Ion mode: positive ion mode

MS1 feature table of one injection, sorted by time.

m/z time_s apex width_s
257.975 47 8.6e3 14
173.001 47 3.9e3 34
204.045 47 3.1e3 8
206.048 47 4.2e3 3
181.025 49 5.4e3 4
258.130 49 4.4e3 6
388.065 49 3.5e3 6
380.995 49 3.5e3 7
364.064 50 5.4e3 8
347.036 50 5.2e3 6
113.034 50 1.8e4 5
346.020 50 5.5e3 6
412.980 50 4.6e3 6
196.985 50 3.0e3 4
313.051 50 8.7e3 6
162.529 50 5.8e3 5
258.133 50 4.3e3 2
227.075 50 3.4e3 4
210.018 50 3.2e3 6
171.534 51 1.0e4 6
464.097 51 3.8e3 3
216.017 51 3.0e3 2
91.054 52 9.5e3 4
283.024 52 6.8e3 5
266.033 52 2.1e4 4
95.049 52 1.3e4 5
401.101 52 3.1e3 2
204.062 52 4.9e3 3
317.999 52 4.9e3 5
258.133 52 3.9e3 7
349.985 53 4.4e3 5
322.075 55 4.7e3 6
360.024 55 4.1e3 5
279.092 55 6.8e3 73
344.061 55 4.9e3 3
132.102 55 8.3e3 3
216.053 56 1.1e4 3
86.096 56 6.5e3 3
205.064 56 4.7e3 4
236.070 58 1.5e4 9
257.975 58 1.0e4 4
274.965 58 3.5e3 11
176.036 58 3.2e3 4
239.966 58 3.2e3 6
272.933 59 3.2e3 7
339.078 59 5.8e3 2
174.149 60 3.4e3 3
359.042 60 4.8e3 4
301.142 60 4.4e3 2
470.185 60 3.2e3 3
86.096 61 1.4e4 2
275.094 61 8.3e3 4
347.149 61 5.5e3 3
233.043 61 5.4e3 3
327.054 61 4.9e3 5
200.076 61 4.3e3 3
319.154 61 4.0e3 3
229.087 61 4.0e3 4
318.016 61 3.9e3 4
362.892 61 2.7e4 2
88.953 61 2.0e4 2
198.942 61 1.4e4 2
77.039 61 1.3e4 3
299.050 61 1.1e4 3
88.024 61 9.6e3 1
188.920 61 9.3e3 2
231.907 61 8.7e3 28
220.875 61 7.5e3 3
368.845 61 4.6e3 3
297.924 61 4.5e3 2
385.128 62 4.4e3 6
174.147 62 3.9e3 4
613.158 62 7.0e3 5
345.030 63 6.3e3 5
326.057 63 1.4e4 4
339.080 63 1.3e4 2
484.117 63 3.3e3 4
258.130 64 3.1e3 6
255.000 66 4.4e3 5
239.969 66 3.6e3 2
195.962 66 5.1e3 59
272.933 67 3.9e3 6
130.966 68 9.6e3 85
159.968 69 1.3e4 89
239.966 69 4.0e3 3
130.017 69 4.2e3 94
194.152 70 4.3e3 8
257.975 71 1.2e4 4
236.070 72 1.9e4 5
236.073 73 1.9e4 3
308.954 74 3.3e3 17
275.987 74 3.2e3 3
298.043 74 4.9e3 99
255.000 74 4.5e3 6
136.062 75 2.4e4 5
290.086 75 1.4e4 5
348.068 76 4.0e3 7
255.942 77 9.8e3 6
257.975 77 1.2e4 3
110.008 77 1.5e4 130
